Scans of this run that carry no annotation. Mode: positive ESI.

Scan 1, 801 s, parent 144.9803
121.9641, 1000
123.9622, 63
131.9590, 174
144.9809, 325

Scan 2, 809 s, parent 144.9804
121.9645, 1000
123.9622, 120
131.9587, 200
133.9586, 38
144.9807, 293

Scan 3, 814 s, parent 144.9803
121.9651, 1000
123.9617, 55
131.9597, 229
144.9800, 351

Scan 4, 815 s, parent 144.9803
103.9532, 23
121.9642, 1000
123.9602, 45
131.9589, 181
133.9563, 23
144.9801, 410

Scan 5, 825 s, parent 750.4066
178.1268, 68
181.0323, 46
191.1359, 45
191.1489, 54
219.0901, 71
275.0678, 46
277.1404, 40
418.0760, 46
449.1201, 58
450.1348, 36
487.1847, 124
489.1603, 46
505.1907, 58
507.1819, 36
523.2180, 41
631.4449, 45
632.2977, 36
653.3109, 91
678.1862, 48
680.3239, 40
693.3422, 153
693.4063, 49
694.3544, 36
709.3848, 1000
710.3856, 276
711.3737, 300
712.3755, 150
713.3702, 48

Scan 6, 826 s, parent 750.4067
161.1337, 49
176.1125, 49
191.1351, 42
219.0921, 92
221.1410, 56
233.0007, 49
237.1017, 68
271.0755, 47
299.0226, 110
306.2418, 47
317.0461, 87
331.1476, 108
347.1426, 45
369.1960, 43
372.1696, 47
409.2441, 49
473.1562, 45
677.3270, 45
693.3113, 77
693.3632, 61
694.3544, 49
695.3455, 57
696.3403, 49
709.2667, 56
709.3832, 1000
710.3826, 539
711.3784, 456
712.3829, 278

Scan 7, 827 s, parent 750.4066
148.0477, 77
184.9676, 65
219.0971, 53
237.0922, 56
237.1111, 101
249.1027, 68
257.0426, 56
271.0733, 140
331.1461, 85
333.0594, 63
353.0692, 77
357.1461, 65
357.1834, 65
449.1234, 92
471.1480, 114
474.1696, 94
507.2040, 75
516.4753, 60
555.2093, 104
653.3247, 56
693.3598, 155
694.3847, 75
695.3646, 58
709.3814, 1000
709.4744, 60
710.3917, 568
711.3776, 534
712.3704, 145

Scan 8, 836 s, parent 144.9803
121.9643, 1000
123.9647, 67
131.9604, 215
144.9801, 323

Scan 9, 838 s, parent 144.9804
121.9640, 1000
123.9617, 58
131.9599, 187
144.9801, 334

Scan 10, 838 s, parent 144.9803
103.9522, 30
121.9640, 1000
122.9683, 46
123.9633, 73
131.9601, 243
144.9806, 381

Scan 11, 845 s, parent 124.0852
83.0575, 14
107.0593, 19
124.0858, 1000

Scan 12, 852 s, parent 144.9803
121.9641, 1000
123.9626, 101
131.9595, 254
133.9574, 22
144.9803, 397

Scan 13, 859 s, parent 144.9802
121.9641, 1000
123.9623, 74
131.9600, 183
144.9804, 321

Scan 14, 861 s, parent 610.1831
101.0669, 80
149.0405, 215
167.0515, 133
209.0203, 98
215.9950, 90
221.0849, 114
239.0891, 372
267.0009, 120
281.0551, 186
284.9944, 109
286.0056, 146
299.0643, 441
326.9699, 114
333.1380, 120
344.9742, 90
355.0664, 1000
356.0731, 340
357.0647, 168
373.1012, 72
375.0761, 133
400.9828, 106
401.9917, 77
415.0335, 117
418.9973, 120
568.9776, 112
577.1105, 96
578.1240, 77
610.1824, 851

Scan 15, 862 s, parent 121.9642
121.8386, 29
121.8601, 16
121.9650, 1000
122.0605, 30
122.0763, 28
122.0939, 36

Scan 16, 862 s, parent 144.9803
121.9642, 1000
122.9669, 27
123.9633, 82
131.9600, 216
144.9803, 352

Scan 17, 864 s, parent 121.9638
108.9456, 12
121.9644, 1000

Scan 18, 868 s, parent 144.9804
103.9537, 21
121.9642, 1000
122.9681, 31
123.9626, 88
131.9596, 192
133.9578, 22
144.9803, 320

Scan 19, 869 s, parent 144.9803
121.9642, 1000
123.9635, 35
131.9597, 199
144.9806, 362

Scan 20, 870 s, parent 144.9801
121.9642, 1000
123.9628, 70
131.9594, 213
144.9804, 366

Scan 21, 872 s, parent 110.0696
82.9375, 94
100.9484, 71
110.0689, 1000

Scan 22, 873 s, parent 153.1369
85.0757, 72
111.0902, 63
124.0854, 63
125.1047, 57
153.1370, 1000

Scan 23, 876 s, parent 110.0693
96.0675, 47
97.0062, 53
98.9485, 38
100.9485, 53
110.0703, 1000

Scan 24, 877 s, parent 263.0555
118.0642, 49
121.9643, 404
131.9607, 158
133.9561, 91
138.9916, 83
139.9752, 109
144.9822, 615
146.9808, 404
149.9619, 102
180.0052, 60
181.0017, 1000
182.0027, 79
182.9948, 264
188.8644, 98
189.1105, 76
190.9943, 524
199.8781, 72
202.0161, 60
204.0198, 943
205.0211, 64
205.9921, 76
206.0213, 158
208.9916, 87
219.1328, 64
253.9267, 98
261.1691, 72
263.0550, 407

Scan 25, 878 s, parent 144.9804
121.9646, 1000
123.9626, 43
131.9601, 205
144.9805, 451

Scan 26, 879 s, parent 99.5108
74.9311, 29
78.9989, 36
79.9944, 27
83.9940, 25
88.0025, 458
88.9987, 72
97.0075, 1000
98.0056, 330

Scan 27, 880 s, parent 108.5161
85.0061, 73
87.0025, 78
87.9995, 96
89.0041, 101
91.9397, 43
96.0107, 61
97.0093, 258
98.0122, 1000
98.9359, 58
98.9495, 53
105.0144, 61

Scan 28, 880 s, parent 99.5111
79.0005, 62
83.0825, 20
87.0050, 20
88.0031, 735
89.0008, 139
96.0084, 24
97.0079, 1000
98.0060, 386

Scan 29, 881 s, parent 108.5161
76.9994, 95
78.9968, 74
80.9307, 80
85.0087, 77
86.0025, 98
87.0023, 485
87.9995, 77
96.0088, 411
97.0099, 229
98.0121, 1000
98.9395, 122
99.9454, 68
100.0107, 98
105.0137, 74
106.0138, 161

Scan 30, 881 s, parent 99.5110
76.9315, 34
78.9965, 34
79.9934, 24
84.9947, 44
87.0045, 69
88.0032, 309
88.9994, 103
89.9602, 38
91.9503, 21
92.9457, 24
96.0079, 29
97.0085, 1000
98.0054, 312

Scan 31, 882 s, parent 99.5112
75.9437, 34
78.0005, 133
78.9988, 72
82.9916, 42
86.9641, 34
87.0031, 484
87.1127, 35
87.9380, 39
88.0024, 452
88.0222, 94
89.9644, 41
90.9452, 70
96.0080, 408
97.0087, 1000
98.0073, 228

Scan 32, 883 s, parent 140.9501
84.9602, 43
89.9380, 35
90.9465, 142
96.9316, 37
96.9710, 82
97.0275, 76
98.9733, 144
99.9349, 29
99.9786, 33
106.9420, 31
107.8783, 41
108.0393, 29
111.9454, 88
113.9649, 47
115.9755, 45
116.9818, 113
117.9453, 68
118.9472, 56
118.9645, 51
119.9483, 123
125.9632, 41
128.9562, 78
130.9509, 41
131.9719, 39
132.9582, 33
134.9913, 39
136.9501, 31
140.9508, 1000

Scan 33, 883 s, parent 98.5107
74.9365, 23
77.9968, 188
82.9964, 22
84.0015, 30
86.0036, 50
87.0032, 1000
87.0981, 33
88.0010, 83
88.9990, 26
90.9456, 20
95.0100, 60
96.0081, 684
96.1001, 25
97.0082, 347

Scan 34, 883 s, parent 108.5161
76.9994, 34
77.9970, 255
82.9911, 41
86.0049, 206
87.0027, 1000
90.9461, 51
92.9464, 23
95.8698, 24
96.0078, 670
96.0952, 25
96.9925, 30
97.0277, 79
98.0136, 174
98.9467, 49
99.9460, 56
105.0106, 63
106.9665, 28

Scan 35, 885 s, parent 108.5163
77.9971, 126
80.9239, 26
81.9892, 27
82.0120, 21
82.9975, 41
86.0044, 152
87.0029, 1000
95.0107, 39
96.0079, 507
97.0272, 23
98.0118, 29
99.0142, 25
99.9490, 38
100.9406, 31
104.0161, 66
105.0117, 40
106.0356, 30

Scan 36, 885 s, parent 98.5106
77.9970, 61
78.9986, 22
82.9983, 39
86.0053, 56
87.0032, 1000
88.0006, 47
88.0221, 39
90.0147, 25
95.9785, 21
96.0078, 750
97.0077, 110

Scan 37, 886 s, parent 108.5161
76.9997, 92
77.9945, 84
82.9932, 25
86.0041, 62
87.0030, 1000
87.0866, 28
90.9469, 64
95.0083, 45
96.0076, 548
97.0281, 95
98.0086, 54
99.9462, 70
105.0138, 69

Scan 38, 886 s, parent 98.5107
77.9968, 296
79.0159, 26
85.9992, 23
87.0026, 1000
87.0933, 74
88.0031, 285
89.9533, 91
90.9419, 39
96.0076, 567
96.0452, 38
97.0079, 71

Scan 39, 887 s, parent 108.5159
77.9980, 198
82.9785, 41
86.0073, 188
87.0022, 1000
88.0037, 45
89.0061, 33
90.9467, 35
94.0121, 58
96.0087, 431
96.8553, 25
97.0265, 40
97.9500, 43
97.9907, 36
98.9384, 25
99.9444, 76

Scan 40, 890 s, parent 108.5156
77.9997, 238
86.0035, 93
87.0024, 1000
90.9857, 76
95.0091, 142
96.0055, 420
97.0251, 174
97.9911, 57
98.0143, 170
98.9383, 34
99.0124, 37
99.9448, 42
106.0322, 74

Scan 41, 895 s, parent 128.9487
78.9989, 107
88.9786, 79
90.9427, 158
99.9414, 88
106.0348, 400
107.9499, 51
118.9392, 153
118.9609, 88
121.9473, 116
125.9395, 112
128.9500, 1000

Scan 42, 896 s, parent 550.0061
74.9308, 192
115.9569, 525
131.9813, 136
133.9654, 678
202.9565, 153
247.9259, 153
283.8012, 164
321.8072, 147
321.9206, 305
340.7932, 158
340.8816, 192
344.7193, 147
359.9210, 153
417.2655, 164
426.7662, 141
448.7117, 141
473.7531, 186
478.7072, 181
482.4878, 186
493.7700, 141
514.8170, 181
517.9833, 198
526.0004, 175
526.9904, 1000
527.4873, 463
527.9804, 271
528.5018, 164
532.7105, 141

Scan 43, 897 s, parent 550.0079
95.0089, 118
115.9661, 149
117.9569, 61
133.9662, 294
149.9838, 61
250.9149, 86
264.8727, 61
274.8113, 77
302.8168, 66
306.7970, 81
312.8081, 59
379.8426, 75
412.8538, 75
470.9744, 136
471.4858, 63
472.8899, 95
503.7473, 59
505.7493, 66
515.4798, 59
518.9855, 70
524.6891, 57
525.9876, 118
526.9915, 1000
527.4977, 81
527.9957, 81
529.0027, 77
537.4918, 59
538.5057, 75

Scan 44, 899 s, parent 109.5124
77.0006, 23
77.9974, 175
81.9380, 31
82.9960, 69
86.0040, 44
86.9555, 24
87.0034, 1000
88.0027, 91
89.0090, 29
89.9336, 25
90.9467, 139
95.0115, 30
95.9846, 24
96.0086, 386
97.0060, 50
97.9532, 25
99.0113, 42
99.9487, 194
100.9410, 26
106.0132, 23

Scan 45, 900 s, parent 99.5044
77.9983, 174
87.0029, 1000
88.0029, 208
88.9967, 29
89.0776, 65
90.9443, 151
92.9462, 50
94.0519, 39
96.0072, 233
97.0066, 135
97.9498, 29

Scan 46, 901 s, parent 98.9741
76.9968, 31
77.9973, 122
87.0027, 1000
89.0016, 20
90.9476, 66
91.9869, 24
95.9829, 46
96.0081, 247
97.0085, 73

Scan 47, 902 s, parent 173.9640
84.9591, 121
89.9086, 107
90.9471, 293
92.9025, 135
92.9565, 107
96.9333, 102
98.9687, 158
111.9840, 265
115.9566, 177
116.9441, 121
117.9355, 228
118.9388, 260
121.9673, 209
125.9592, 195
128.9383, 135
128.9502, 167
129.9959, 135
131.9475, 102
132.9575, 186
139.9669, 153
142.9532, 144
146.9630, 102
147.0303, 116
148.9606, 256
148.9754, 158
150.9693, 1000
155.9754, 177
168.9767, 409

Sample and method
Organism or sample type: Citrus sinensis
Mass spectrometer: maXis 4G
Extract: ethanol
Material: leaf
Strain: Valencia orange
Study: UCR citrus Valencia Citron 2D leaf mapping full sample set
